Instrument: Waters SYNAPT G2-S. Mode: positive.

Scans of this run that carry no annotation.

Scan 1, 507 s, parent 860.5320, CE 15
mz,intensity
860.5233,39
853.3566,67
847.1342,42
844.7217,57
844.6989,41
841.5945,55
834.4498,43
819.1862,53
818.2295,90
813.5096,44
803.4175,47
799.8892,52
785.1179,50
765.2863,55
761.6440,39
754.5370,42
741.0792,39
739.1940,38
735.7805,49
657.6030,39
630.3203,40
622.1185,40
136.0755,48
129.1031,100
120.0807,69
86.0971,59
84.0810,58
70.0657,47

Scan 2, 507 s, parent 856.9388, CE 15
mz,intensity
855.0836,78
854.3159,39
853.6998,40
852.9993,94
842.9326,58
835.7216,83
825.0050,89
819.4159,43
812.6446,44
811.5710,41
807.3126,44
799.4072,38
797.7843,51
787.8499,44
785.9177,57
770.3006,84
766.0037,50
745.7879,42
744.3959,41
715.3811,41
686.3715,49
309.9580,41
159.0931,42
136.0762,82
129.1024,73
120.0812,100
86.0965,73
70.0654,39

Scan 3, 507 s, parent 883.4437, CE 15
mz,intensity
881.8113,40
881.7779,36
879.4965,36
875.6198,46
875.5858,100
873.1074,56
870.7617,35
866.0489,37
861.1016,52
835.2341,49
833.1700,38
826.7365,46
826.4859,48
824.8370,47
821.0416,36
815.9158,42
814.0376,50
799.8099,51
799.1734,55
750.2490,50
734.0696,53
136.0756,60
129.1011,37
120.0813,57
110.0723,53
86.0970,53
84.0810,36
70.0644,41

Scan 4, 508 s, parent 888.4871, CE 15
mz,intensity
885.0524,93
884.5887,100
879.3931,57
878.5336,65
872.5493,66
860.9565,76
859.2198,54
853.3203,57
840.6499,54
835.1039,75
832.0135,82
823.5333,79
810.2341,84
806.7166,86
781.1653,86
778.4681,65
758.6071,55
324.8710,70
158.9764,62
136.8227,73
135.1476,75
129.1025,55
120.0809,53
88.0522,55
75.9921,79
63.9638,68
55.9060,65
55.0283,55

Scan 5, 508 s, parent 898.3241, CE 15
mz,intensity
891.5086,62
888.3230,91
885.8023,64
880.6228,66
874.9137,38
866.6204,75
862.4107,38
858.0450,38
855.5751,40
849.4417,46
846.8970,90
826.0562,45
822.5994,42
810.6843,40
795.4130,39
768.8092,38
739.2983,40
716.0239,38
343.7719,42
173.1282,40
129.1027,100
125.9179,90
120.0819,56
110.0722,44
86.0967,52
84.0802,37
84.0443,39
70.0653,42

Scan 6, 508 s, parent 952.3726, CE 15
mz,intensity
950.6364,43
950.1774,45
949.6669,46
949.5372,51
948.1506,84
940.8379,58
933.1396,41
932.5016,64
927.4941,60
924.4349,54
922.4800,45
920.3013,63
917.5172,45
913.7399,45
911.0224,49
899.9146,57
894.9222,57
880.8455,41
864.6871,51
857.1317,58
835.5490,100
789.2248,43
758.3067,46
743.9839,54
136.0753,49
129.1023,44
120.0814,53
84.0815,44

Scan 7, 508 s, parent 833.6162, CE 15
mz,intensity
831.6599,69
831.1284,52
830.6288,46
830.0558,54
825.6847,54
823.4162,54
817.8358,62
812.7869,62
802.2529,46
801.0316,46
797.7947,67
778.5421,43
774.2180,60
761.6591,51
753.0256,50
748.9410,45
748.7275,46
740.9984,67
709.5595,63
321.7078,87
163.2081,52
159.0920,65
136.0773,66
129.1033,92
120.0806,73
86.0963,63
84.0806,62
70.0648,100

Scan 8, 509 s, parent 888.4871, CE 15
mz,intensity
888.4771,53
886.9662,100
886.8731,59
878.4560,73
873.5672,59
871.9382,69
869.4435,65
863.3981,54
857.5457,73
855.2817,55
849.1432,78
847.6443,79
824.0601,80
811.3495,79
809.1429,71
803.5969,54
795.5218,65
778.8746,51
777.9489,96
764.5607,60
758.3407,50
749.6370,62
622.1674,81
129.1029,68
120.0820,75
110.0720,59
86.0964,65
84.0812,51

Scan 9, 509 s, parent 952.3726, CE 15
mz,intensity
950.8071,38
949.4321,32
947.6924,34
946.5059,40
946.4055,53
945.2428,36
943.6458,32
934.8524,31
933.9105,33
929.4939,43
920.7905,39
919.6317,64
914.0201,53
912.1446,43
903.3522,31
902.4866,100
896.8605,47
872.3094,40
867.0938,35
859.8000,31
845.9779,47
823.0066,32
793.5422,35
789.5336,81
136.0758,36
129.1037,55
120.0817,51
86.0965,47

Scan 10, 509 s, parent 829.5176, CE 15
mz,intensity
827.3108,69
822.7197,100
822.2792,65
813.7092,55
810.6609,52
809.0834,50
808.1450,47
803.5044,50
802.6152,83
795.1206,81
782.2643,56
781.9181,59
781.5650,45
780.9711,53
769.9854,53
766.5020,47
764.7905,71
755.5952,61
747.8168,51
742.1959,61
663.8237,54
647.3490,63
129.1020,87
120.0822,90
110.0713,54
86.0965,95
84.0808,50
70.0651,54

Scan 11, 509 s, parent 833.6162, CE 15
mz,intensity
812.9464,59
811.9225,41
811.2673,55
806.8492,92
802.9158,39
795.4891,38
793.2419,40
792.9974,40
786.3987,90
785.6808,58
778.1578,43
776.0069,78
763.6688,43
750.6765,42
727.6663,66
725.7160,45
722.0771,52
666.3711,43
665.4098,42
201.1232,48
136.0754,79
129.1027,97
120.0806,70
110.0719,64
86.0969,91
84.0812,100
72.0816,38
70.0653,42

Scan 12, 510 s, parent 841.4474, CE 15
mz,intensity
838.8201,65
833.8457,50
816.7997,51
815.1625,73
814.5012,43
811.7078,39
811.1297,86
809.9063,66
806.0092,44
794.8186,54
786.6514,77
784.4620,63
779.5988,67
769.9500,68
745.4462,53
188.0694,53
152.8877,40
149.1291,46
136.0748,59
129.1030,100
120.0819,67
95.0806,67
86.0970,61
78.9576,48
75.8799,68
70.9101,46
70.0652,42
61.9554,75

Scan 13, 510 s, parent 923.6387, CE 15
mz,intensity
921.9846,53
921.7029,41
920.4683,52
919.4728,51
918.2476,48
916.6806,66
914.8384,64
907.5762,66
905.4000,81
903.8621,48
878.6002,47
876.2576,46
851.3934,44
846.5339,59
825.1381,48
822.9062,42
811.1607,49
810.4083,41
803.0333,69
778.8956,46
735.8090,40
717.4018,48
136.0762,63
135.8783,100
129.1030,52
120.0820,59
86.0960,43
70.0649,47

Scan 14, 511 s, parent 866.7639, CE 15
mz,intensity
864.5447,47
864.3950,51
862.6122,100
859.1313,56
853.0462,48
851.5936,45
851.4437,54
847.2856,68
840.0403,55
836.2787,51
832.9933,56
810.7510,56
802.0724,49
788.7244,61
786.2248,67
781.4728,48
771.8119,45
768.2456,48
762.3165,68
747.3834,65
669.9722,88
659.4003,53
136.0761,83
129.1024,95
120.0816,89
110.0725,62
86.0970,92
70.0654,88

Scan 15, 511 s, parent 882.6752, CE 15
mz,intensity
880.2729,87
879.3646,40
878.4008,80
875.8029,100
873.8926,46
871.9415,50
870.7356,48
868.1605,49
865.5261,44
863.6287,43
862.7598,42
853.4482,46
838.8001,40
834.3564,58
807.9239,40
783.8490,53
781.3600,64
776.1769,48
758.6815,64
758.5353,48
751.2994,44
747.7800,44
729.4538,55
725.0577,46
136.0761,46
129.1022,75
120.0810,66
86.0985,42

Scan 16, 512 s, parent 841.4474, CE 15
mz,intensity
839.5738,37
839.2306,45
838.0720,93
824.7872,82
820.4190,36
810.9629,52
809.1863,41
806.6083,39
805.6169,45
803.7555,44
799.1035,100
790.5344,99
789.4138,41
781.4070,36
779.3160,41
764.9656,49
762.7148,74
755.8171,61
753.0897,51
739.6736,48
721.3179,56
718.3789,61
136.0761,54
129.1028,91
110.0709,38
86.0969,98
84.0808,52
70.0648,63

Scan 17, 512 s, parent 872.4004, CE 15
mz,intensity
870.7883,76
869.2083,72
867.8295,48
866.4708,55
863.3100,89
860.4412,50
857.4083,54
855.0837,72
852.2480,47
851.9506,94
851.7582,64
849.2475,63
845.2184,80
844.3393,76
841.2607,67
836.4225,94
826.5905,45
816.4360,52
807.3314,63
797.8480,51
784.4992,67
735.8716,53
691.7817,53
136.0757,80
129.1034,58
120.0811,100
110.0721,60
86.0963,59

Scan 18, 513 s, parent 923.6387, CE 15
mz,intensity
923.6425,86
922.0506,49
911.5320,80
910.0728,61
909.6354,97
904.5925,77
903.9424,84
903.3272,50
901.9482,82
898.6784,65
889.9474,61
889.0283,53
880.2074,50
870.6679,53
857.0724,58
846.7127,49
828.4264,49
801.7581,100
797.5294,51
764.0038,56
751.7493,53
686.8293,57
677.9175,52
136.0763,59
129.1033,99
120.0814,77
86.0972,53
70.0654,53

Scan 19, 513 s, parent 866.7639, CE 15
mz,intensity
864.3956,32
863.9646,38
863.2697,85
862.1795,35
855.9725,100
855.3586,32
847.0519,39
845.2359,36
834.2289,48
830.7170,51
820.9215,33
818.9246,37
809.7332,31
800.9308,39
800.2407,41
799.8253,32
789.3912,33
777.2681,63
774.6668,40
765.7167,32
732.9850,31
672.0519,31
664.3658,32
136.0755,52
129.1030,53
120.0809,41
110.0715,46
86.0965,73

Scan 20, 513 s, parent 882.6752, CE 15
mz,intensity
880.7117,41
880.3208,39
879.3282,37
871.1352,39
869.1241,43
863.8098,66
856.4298,50
846.8854,56
842.3555,44
839.4528,42
838.5822,55
837.9807,38
833.0405,68
807.4383,46
805.5240,65
804.8553,50
803.9324,72
800.0942,43
799.3405,39
772.1469,54
759.6823,36
752.7738,36
671.5922,44
668.8574,45
136.0759,61
129.1035,100
120.0814,69
110.0716,40

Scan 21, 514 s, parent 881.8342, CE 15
mz,intensity
863.7524,42
859.4992,53
844.7274,74
843.5130,58
831.7245,44
825.8189,63
821.7354,44
796.5649,49
743.5471,44
739.0721,70
154.8190,86
154.0900,49
134.9557,72
129.1036,50
121.1191,46
120.0805,46
120.0351,46
109.9813,50
99.0074,42
98.1162,68
85.0432,61
82.9381,100
79.0129,72
73.1055,58
71.8983,46
70.9176,42
67.9860,44
56.9377,44

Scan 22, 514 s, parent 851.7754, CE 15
mz,intensity
849.9019,83
846.0195,40
833.9232,34
821.9534,42
815.8470,35
809.7988,32
809.4501,32
808.2911,78
800.7377,54
792.3545,87
785.5485,42
784.7503,48
773.7570,35
770.0399,32
756.3637,36
753.4086,53
750.3755,32
737.1388,44
714.5936,84
713.8433,56
706.3870,32
136.0764,100
129.1036,88
120.0817,38
86.0971,74
84.0810,58
84.0449,36
70.0658,37

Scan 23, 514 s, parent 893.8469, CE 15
mz,intensity
892.0966,42
891.8452,50
891.6072,42
891.5417,56
890.5113,42
890.2632,43
883.4255,43
871.1618,63
868.8069,44
865.1470,47
864.0067,72
862.5773,43
861.2941,58
855.8749,72
852.5770,43
845.1069,50
844.6074,54
827.6206,55
825.5980,58
819.4462,43
809.8467,48
770.5778,51
717.4362,44
136.0765,96
129.1027,70
120.0817,100
86.0971,68
84.0807,45

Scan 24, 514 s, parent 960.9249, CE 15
mz,intensity
949.3704,85
949.2186,44
949.1510,56
946.3143,48
946.1901,64
944.3525,51
942.6224,45
941.9223,38
941.0286,47
923.2668,61
918.6312,58
914.4676,58
911.0959,42
909.0576,45
904.1288,44
899.1122,89
895.3321,69
893.5045,54
891.6526,41
829.2704,43
818.1963,42
791.6957,54
764.0532,43
715.7892,100
221.1056,45
129.1037,59
120.0801,57
86.0971,54

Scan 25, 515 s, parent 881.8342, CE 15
mz,intensity
880.3270,75
880.1725,47
879.5795,75
877.4783,37
871.4197,81
869.4225,68
859.3981,47
858.1924,48
855.9850,63
852.7379,48
848.7623,38
848.1420,38
846.5849,51
843.5572,53
838.5189,44
821.1818,44
820.2220,47
819.9556,43
814.9542,53
773.0643,39
659.2462,35
136.0755,54
129.1026,48
120.0816,52
110.0714,32
94.0176,100
86.0971,70
72.0815,46

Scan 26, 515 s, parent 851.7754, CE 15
mz,intensity
843.9800,53
839.9297,36
839.2193,59
833.2012,53
830.2137,35
824.2544,36
821.1366,48
819.2863,41
819.0368,69
813.8339,90
813.2354,100
781.1543,43
767.1495,35
766.9537,54
766.2771,32
761.9364,33
760.1315,31
743.3979,33
720.6003,33
677.5590,46
671.6660,32
374.4557,46
186.8661,34
136.0765,56
129.1028,59
120.0812,66
86.0966,49
84.0814,37

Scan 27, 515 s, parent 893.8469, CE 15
mz,intensity
889.8110,58
889.4525,46
887.8847,50
886.9631,50
882.0958,47
879.4106,61
879.2659,91
877.5359,50
872.6628,44
869.1374,41
861.9371,88
853.3691,52
846.6933,48
845.1678,54
838.2964,41
812.7003,63
805.6808,56
802.0197,56
789.7808,70
781.1978,100
301.0559,59
220.9842,86
159.0914,41
129.1027,83
120.0811,72
86.0974,71
84.0812,72
84.0442,46

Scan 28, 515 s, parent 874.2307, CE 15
mz,intensity
872.5860,50
868.4659,39
864.8322,60
857.9818,84
856.7142,42
853.5793,72
846.7046,56
833.4985,100
826.6071,45
815.4080,63
802.9684,53
797.1750,43
796.6956,84
793.6606,43
768.4153,41
758.5475,58
748.7772,99
748.6624,63
732.5595,94
731.8707,64
719.4770,47
689.9434,43
136.0761,45
129.1025,64
120.0815,61
86.0968,58
84.0815,67
70.0651,41

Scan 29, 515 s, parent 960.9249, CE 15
mz,intensity
958.0173,57
957.0350,93
956.9321,80
950.4543,50
948.6289,54
948.4808,52
946.3012,70
941.9243,100
930.8604,50
926.8871,58
925.6808,71
921.8261,58
920.1096,49
917.7010,51
908.5821,48
906.1245,54
904.0112,87
897.8884,67
894.8953,68
885.2884,51
868.5933,83
861.9461,48
858.9797,67
847.9531,96
840.4535,65
136.0763,49
129.1028,61
120.0821,73

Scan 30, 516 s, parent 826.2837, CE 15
mz,intensity
817.0436,53
814.7633,47
811.9131,44
806.3331,44
799.3328,87
794.9068,74
785.5950,52
767.4650,71
752.7637,43
751.9767,71
751.6627,50
737.0829,65
721.7910,100
362.8927,40
154.9649,43
153.2017,46
138.8515,41
117.1112,42
114.0241,65
101.0458,50
84.0821,52
78.0675,43
73.9470,42
66.0430,41
56.9659,58
55.9668,75
54.9166,87
54.0157,40

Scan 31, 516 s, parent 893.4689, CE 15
mz,intensity
891.7135,50
891.2023,48
890.2731,35
884.9930,40
881.7021,33
868.7437,51
859.0463,44
858.9155,38
826.3652,36
824.9965,33
824.4832,38
820.2374,37
797.2097,37
775.2576,41
772.0583,42
770.4455,32
770.1055,37
736.3944,45
701.9987,34
693.1620,41
344.4029,41
136.0757,41
129.1023,100
120.0818,69
90.9390,40
86.0969,72
84.0815,32
70.0657,33

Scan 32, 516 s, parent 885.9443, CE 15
mz,intensity
884.3127,77
880.4408,60
875.6089,71
874.0228,51
866.3671,73
866.2398,72
860.9736,69
858.7054,53
858.6342,52
845.7463,54
838.5213,59
835.8381,53
827.3195,100
823.2296,57
814.0676,67
813.4141,51
799.8593,59
753.5916,55
728.6305,58
713.1329,52
690.4776,65
645.3774,54
136.0769,58
129.1033,55
120.0820,94
110.0719,61
86.0971,73
70.0656,59

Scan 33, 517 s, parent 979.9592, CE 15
mz,intensity
976.7545,47
976.0035,39
975.2414,43
975.0775,46
967.8022,77
967.2926,38
966.4584,57
966.2726,54
964.5675,38
956.3068,46
954.5888,52
943.2823,56
939.5370,38
933.2480,42
931.8098,45
922.0583,37
920.6316,43
918.7300,100
912.3971,100
910.2760,42
886.3979,44
829.3577,38
821.8380,43
816.1074,40
814.8541,50
782.0280,42
777.6908,39
86.0961,39

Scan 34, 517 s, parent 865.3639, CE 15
mz,intensity
854.7401,43
850.5966,56
835.2157,64
834.4459,58
833.3317,55
827.2791,44
823.0012,40
820.5192,58
819.2005,43
818.4839,70
804.4153,51
792.6420,39
783.3632,40
776.4258,55
775.0720,48
769.5507,55
768.4419,47
752.3177,47
745.3266,51
744.0736,45
731.8458,51
714.4525,53
136.0743,40
129.1027,100
120.0816,75
86.0971,58
84.0813,49
84.0440,50

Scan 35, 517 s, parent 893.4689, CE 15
mz,intensity
891.0385,46
889.5495,61
885.4761,93
884.4037,47
882.2244,43
881.6829,71
880.7388,47
867.3018,100
865.4736,57
864.3870,49
861.8778,44
857.3107,45
846.0617,69
839.4753,82
839.2119,48
836.2562,52
821.4705,80
817.6635,51
807.6061,44
795.7455,55
779.3347,44
226.1181,46
136.0762,57
129.1028,88
120.0814,79
110.0725,52
86.0975,62
84.0809,93

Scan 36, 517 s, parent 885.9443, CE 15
mz,intensity
882.8805,62
881.4594,62
880.1996,51
879.9596,82
877.7864,48
870.5082,44
856.7391,55
850.3535,39
840.5162,63
838.9076,64
831.9178,42
824.8383,44
818.2840,43
810.3833,58
801.7395,62
798.4420,38
786.5532,43
781.3976,38
767.3295,100
757.4524,42
746.7474,46
733.9621,50
731.1284,76
136.0761,62
129.1028,54
120.0807,86
86.0972,54
84.0811,65

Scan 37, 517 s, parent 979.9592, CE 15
mz,intensity
978.3271,57
976.6379,80
975.8423,46
975.0096,70
973.4197,50
968.9454,51
968.2526,88
967.5104,91
967.1094,75
964.0724,65
950.1777,44
946.1273,64
943.6044,87
938.1847,82
937.1049,44
930.7103,100
913.6477,46
913.4946,81
907.5353,86
882.7296,64
880.6766,61
857.6599,57
856.4551,63
852.3419,49
801.9803,58
797.6465,44
781.7404,48
129.1028,44

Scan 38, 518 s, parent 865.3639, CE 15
mz,intensity
861.9292,47
859.8429,100
858.1613,37
856.2322,60
852.5366,67
850.7942,38
850.2912,37
849.8439,42
834.4801,35
828.1962,52
815.4520,41
812.0995,100
811.4477,39
810.9994,52
804.7374,44
804.5091,51
788.5638,44
784.8860,34
778.2252,63
758.7635,56
752.6961,37
729.7817,78
709.0475,41
136.0750,79
129.1037,44
120.0812,85
86.0969,49
70.0648,44

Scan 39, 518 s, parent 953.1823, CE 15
mz,intensity
948.0412,76
943.5314,73
940.5197,59
940.1796,75
933.4994,67
932.9180,74
931.7297,66
930.5316,59
919.8791,100
913.5345,59
908.5540,76
903.5964,92
901.9088,63
867.2203,82
864.3665,62
815.9484,95
800.2698,58
793.0986,60
761.5724,64
230.0102,66
134.0315,62
119.0203,66
86.0787,86
75.0908,79
56.9536,61
56.9153,63
53.9608,81
51.9626,62

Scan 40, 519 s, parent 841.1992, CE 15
mz,intensity
839.4594,36
838.4613,30
837.7879,68
834.5839,34
834.3487,33
828.1181,94
826.5969,32
824.5015,45
820.6851,31
818.9489,45
815.4250,31
814.7526,48
808.9691,40
787.4335,38
765.8433,38
748.1851,31
746.7950,37
699.3893,36
688.3526,31
672.7413,34
664.7465,33
136.0755,54
129.1027,100
120.0823,61
110.0727,37
86.0964,47
84.0811,45
70.0650,37

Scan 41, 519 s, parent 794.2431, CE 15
mz,intensity
790.8397,39
785.0256,76
780.3639,56
778.0626,43
773.2927,39
770.3705,60
767.7491,52
759.7711,54
759.0696,54
757.2354,85
754.6570,69
754.5059,47
752.2081,44
742.9944,45
730.3201,41
727.1913,47
717.4355,43
693.2387,40
684.0543,42
649.7076,54
159.0918,40
136.0768,61
129.1026,96
120.0814,100
110.0712,57
86.0970,67
84.0806,80
84.0451,41

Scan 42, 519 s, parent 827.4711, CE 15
mz,intensity
825.7548,49
825.3929,100
825.0099,52
822.6048,33
818.8172,49
818.0530,41
816.4048,53
815.1727,37
814.4195,40
813.7465,32
813.4464,35
810.1886,45
781.2458,31
780.3727,69
777.7911,44
774.0479,37
772.8383,48
767.9064,31
756.7245,49
749.0037,31
136.0763,51
129.8382,56
129.1020,62
120.0802,61
110.0731,57
86.0968,58
84.0814,68
70.0659,47

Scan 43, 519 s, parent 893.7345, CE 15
mz,intensity
892.1404,35
891.1133,41
890.8305,63
890.2466,35
889.9065,44
888.0465,36
885.9279,66
885.3660,41
883.9719,40
882.6682,37
880.8032,35
879.8467,35
879.7496,40
875.7659,39
866.7955,39
862.0959,35
846.3203,45
837.2919,49
826.4271,53
823.5311,47
823.3864,37
822.2559,70
786.2449,54
777.0483,37
129.1026,100
120.0816,73
86.0959,74
84.0811,47

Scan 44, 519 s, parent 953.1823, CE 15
mz,intensity
951.4568,51
946.9599,40
941.9846,29
941.6891,26
941.6430,41
941.0819,31
939.8469,32
935.2249,31
931.8304,46
927.2820,28
920.0345,33
912.6000,35
912.4742,59
911.4219,34
910.6932,34
884.2284,35
881.8089,33
879.7717,60
877.6871,44
876.2589,32
875.4976,65
868.4399,33
856.5912,47
833.0090,31
813.0411,27
792.8281,28
200.9050,100
129.1028,30

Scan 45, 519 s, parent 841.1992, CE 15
mz,intensity
839.2700,33
838.2231,36
837.6109,76
835.7466,39
834.9828,33
834.3184,32
828.0552,40
825.1710,43
811.4163,38
809.9418,37
802.4094,62
801.8221,36
794.4349,44
780.4152,39
759.9445,39
756.4174,33
727.3214,38
688.9133,35
688.1804,54
628.9307,35
159.0917,36
136.0765,46
129.1039,58
120.0809,45
110.0722,42
86.0970,100
84.0807,46
70.0657,41

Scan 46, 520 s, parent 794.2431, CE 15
mz,intensity
791.4871,35
789.6253,50
783.6730,99
782.0494,64
781.8759,36
781.4195,48
777.8652,33
774.4711,38
756.4921,63
752.7198,36
739.3834,35
735.5732,47
731.5037,40
731.3909,63
719.3963,34
717.4362,37
713.9211,39
708.1453,32
686.3743,42
685.8390,30
136.0753,48
129.1037,100
120.0817,70
110.0717,31
86.0970,60
84.0809,73
84.0450,33
70.0646,37

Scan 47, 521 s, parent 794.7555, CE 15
mz,intensity
791.3459,65
775.0535,83
770.4536,82
740.4730,45
740.0328,38
713.5186,61
696.3776,69
349.9198,73
200.7667,55
175.9117,52
156.1962,46
137.0159,40
130.1307,42
129.1017,85
120.0807,48
110.0723,49
103.0534,38
86.0970,71
84.0815,76
82.9481,74
79.9492,44
69.0261,49
66.0288,100
61.0073,38
59.9998,39
56.0405,75
54.9819,43
53.9205,55

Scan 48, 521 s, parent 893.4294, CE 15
mz,intensity
891.6400,42
891.5938,58
888.3872,58
885.9970,58
884.5621,53
882.9224,62
881.5591,47
880.1708,81
877.6827,41
875.0364,68
866.0939,61
865.4146,44
864.9490,59
859.6851,42
858.3032,100
850.0190,44
849.0795,44
840.3076,41
835.0359,57
825.3555,41
824.6953,42
823.9434,53
702.1583,43
136.0758,42
129.1027,81
120.0818,81
84.0818,75
84.0447,43

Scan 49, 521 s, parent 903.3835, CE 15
mz,intensity
900.4067,91
900.3391,53
895.5860,38
881.0352,95
879.1630,43
878.6784,88
869.5308,35
861.0262,100
857.7505,46
847.9875,46
836.1564,49
822.2563,37
821.2549,44
798.0408,45
797.5245,57
794.8970,44
779.5350,72
772.8504,38
768.2306,42
744.2333,70
736.3261,49
733.0168,35
717.9537,73
691.1382,38
150.0375,87
144.8883,38
129.1036,78
120.0815,45

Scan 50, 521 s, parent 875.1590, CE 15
mz,intensity
872.2651,100
869.8896,40
856.3207,52
854.8925,46
850.2971,43
847.1895,59
844.8375,46
844.7286,86
840.8506,48
838.4622,44
835.2075,63
829.4839,66
824.8633,44
817.4211,48
799.7202,41
795.8473,46
794.7385,50
792.9512,55
783.9952,69
773.0018,44
754.7119,72
727.6326,41
158.1521,53
136.0768,47
129.1028,67
120.0812,50
86.0971,69
70.0654,51

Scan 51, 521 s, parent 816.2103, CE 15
mz,intensity
812.8883,76
812.0453,57
802.9653,47
801.9500,38
801.4487,60
800.5817,72
795.9761,49
795.5198,53
775.3954,89
771.1982,38
760.2761,62
746.6179,50
740.8723,69
735.6149,38
735.3089,39
719.2303,41
712.4617,53
700.5587,46
136.0759,100
129.1048,41
129.1012,54
120.0818,97
110.0711,74
86.0968,82
84.0818,79
84.0455,44
72.0813,42
70.0657,52
